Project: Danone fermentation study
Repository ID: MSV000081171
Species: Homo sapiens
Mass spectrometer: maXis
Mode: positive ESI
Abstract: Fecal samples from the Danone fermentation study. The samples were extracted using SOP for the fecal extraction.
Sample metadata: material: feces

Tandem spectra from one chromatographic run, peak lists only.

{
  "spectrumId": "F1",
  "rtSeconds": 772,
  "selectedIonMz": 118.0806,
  "mzs": [76.9354, 109.9262],
  "intensities": [100.0, 28.6]
}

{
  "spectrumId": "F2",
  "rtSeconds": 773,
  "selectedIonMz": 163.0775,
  "mzs": [83.0288, 105.0336, 106.0357, 112.0324, 113.0323, 115.0357, 117.0520, 117.9805, 138.9855, 139.9857, 144.0063, 151.0336, 158.9626, 163.0767],
  "intensities": [4.3, 42.1, 2.1, 2.5, 4.4, 2.9, 3.1, 3.1, 3.6, 4.3, 2.1, 3.9, 3.0, 100.0]
}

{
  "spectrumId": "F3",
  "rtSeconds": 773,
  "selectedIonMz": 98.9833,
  "mzs": [87.0036, 88.0233, 96.0092, 96.0761, 98.9845],
  "intensities": [34.7, 10.9, 28.3, 6.2, 100.0]
}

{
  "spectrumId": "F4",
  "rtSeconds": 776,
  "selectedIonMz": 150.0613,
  "mzs": [78.0380, 88.0118, 89.0600, 105.0333, 110.0110, 122.0214, 132.0006, 150.0633],
  "intensities": [5.1, 7.7, 5.1, 100.0, 5.1, 4.2, 5.1, 93.3]
}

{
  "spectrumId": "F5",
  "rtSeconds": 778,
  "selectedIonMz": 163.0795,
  "mzs": [75.0365, 91.0549, 105.0332, 106.0359, 113.9641, 116.0330, 116.9665, 139.9820, 140.9853, 146.0942, 150.9910],
  "intensities": [7.0, 6.7, 100.0, 6.7, 7.7, 15.1, 5.7, 14.0, 7.4, 8.0, 5.4]
}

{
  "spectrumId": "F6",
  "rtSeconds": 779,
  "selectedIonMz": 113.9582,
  "mzs": [86.9914, 88.9883, 90.9472, 97.0690, 100.9421, 108.9586],
  "intensities": [7.2, 7.2, 100.0, 13.6, 21.6, 21.2]
}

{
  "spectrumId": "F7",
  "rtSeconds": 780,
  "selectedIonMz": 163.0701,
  "mzs": [104.9939, 105.0319, 118.0757, 119.0012, 119.0845, 132.9985, 139.9837, 140.0332],
  "intensities": [13.4, 100.0, 17.8, 14.6, 19.7, 12.1, 24.2, 23.6]
}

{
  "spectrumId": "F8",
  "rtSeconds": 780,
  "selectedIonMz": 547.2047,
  "mzs": [105.0353, 115.9601, 133.9671, 208.0556, 233.0822, 234.0768, 241.0897, 262.8879, 273.0126, 285.0326, 299.0013, 337.0628, 337.1049, 338.1077, 339.0781, 339.1106, 339.9301, 340.1383, 341.9417, 353.8866, 354.8559, 396.2844, 404.8565, 452.7438, 459.8058, 466.9576, 474.9095, 486.9209, 490.5023, 495.4192, 514.9964, 524.9310, 526.0691, 526.5112, 526.9896, 528.4946],
  "intensities": [3.1, 1.9, 4.0, 1.6, 17.5, 2.3, 1.9, 2.2, 1.6, 2.0, 2.3, 6.1, 100.0, 17.7, 3.5, 2.9, 2.2, 3.0, 3.0, 2.0, 3.3, 3.0, 3.6, 1.8, 2.3, 3.0, 2.6, 2.0, 2.9, 2.5, 2.1, 1.8, 1.7, 2.1, 4.3, 3.0]
}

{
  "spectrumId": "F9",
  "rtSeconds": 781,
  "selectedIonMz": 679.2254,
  "mzs": [163.0721, 176.9708, 177.0092, 215.0277, 277.0937, 337.0209, 337.1066, 338.1064, 363.0175, 365.0063, 365.1355, 366.1373, 377.1017, 404.8134, 410.8797, 420.7556, 422.7871, 435.9465, 436.0559, 441.8990, 454.8299, 503.0166, 520.4561, 536.7130, 537.7487, 554.2990, 554.9933, 555.9237, 562.7047, 565.6898, 568.5652, 581.5693, 603.1821, 611.6129, 627.0273, 651.5175],
  "intensities": [2.2, 4.1, 2.0, 3.0, 3.0, 2.5, 55.6, 13.4, 3.2, 2.6, 100.0, 26.5, 2.3, 3.9, 2.6, 2.5, 2.7, 2.6, 3.5, 2.1, 2.5, 2.8, 2.5, 2.0, 3.4, 3.6, 2.9, 2.6, 2.6, 2.1, 3.0, 2.9, 2.7, 2.0, 2.3, 4.2]
}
